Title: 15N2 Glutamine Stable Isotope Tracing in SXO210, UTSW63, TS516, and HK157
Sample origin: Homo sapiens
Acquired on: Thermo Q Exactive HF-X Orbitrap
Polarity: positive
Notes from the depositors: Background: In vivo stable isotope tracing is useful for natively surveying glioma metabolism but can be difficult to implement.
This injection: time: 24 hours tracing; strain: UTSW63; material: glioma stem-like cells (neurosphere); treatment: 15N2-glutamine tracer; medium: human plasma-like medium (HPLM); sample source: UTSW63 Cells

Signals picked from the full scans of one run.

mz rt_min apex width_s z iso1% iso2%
282.887 5.28 2.3e4 29 - - -
212.068 5.28 1.9e4 8 - - -
335.027 5.30 3.2e4 101 - - -
390.875 5.30 1.8e4 14 - - -
222.087 5.30 1.8e4 14 - - -
190.049 5.30 1.8e4 9 - - -
127.050 5.32 2.0e4 42 - - -
196.094 5.34 6.4e4 8 - - -
156.101 5.34 5.4e4 6 - - -
212.032 5.34 3.8e4 19 - - -
174.112 5.34 2.4e4 11 - - -
93.070 5.34 2.1e4 26 - - -
348.905 5.34 2.1e4 29 - - -
303.901 5.34 1.8e4 37 - - -
113.047 5.36 6.7e4 6 - - -
322.908 5.36 4.9e4 41 - - -
118.068 5.36 3.6e4 16 - - -
342.854 5.36 2.1e4 27 - - -
236.164 5.36 1.9e4 15 - - -
143.154 5.36 1.8e4 14 - - -
112.050 5.38 1.9e5 8 - - -
132.987 5.38 3.3e4 8 - - -
128.107 5.38 2.9e4 18 - - -
391.282 5.38 1.9e4 19 - - -
176.143 5.40 2.1e4 14 - - -
420.831 5.40 1.9e4 9 - - -
170.124 5.40 1.9e4 11 - - -
157.108 5.41 1.7e5 81 - - -
105.070 5.41 3.4e4 16 - - -
285.870 5.41 2.1e4 29 - - -
337.146 5.41 2.0e4 7 - - -
216.867 5.41 1.9e4 13 - - -
102.147 5.41 1.9e4 12 - - -
126.102 5.41 1.8e4 12 - - -
72.081 5.43 2.5e4 14 - - -
628.379 5.43 1.9e4 12 - - -
232.144 5.45 2.9e4 6 - - -
202.069 5.45 2.5e4 9 - - -
240.093 5.47 2.0e4 34 - - -
252.024 5.47 1.8e4 12 - - -
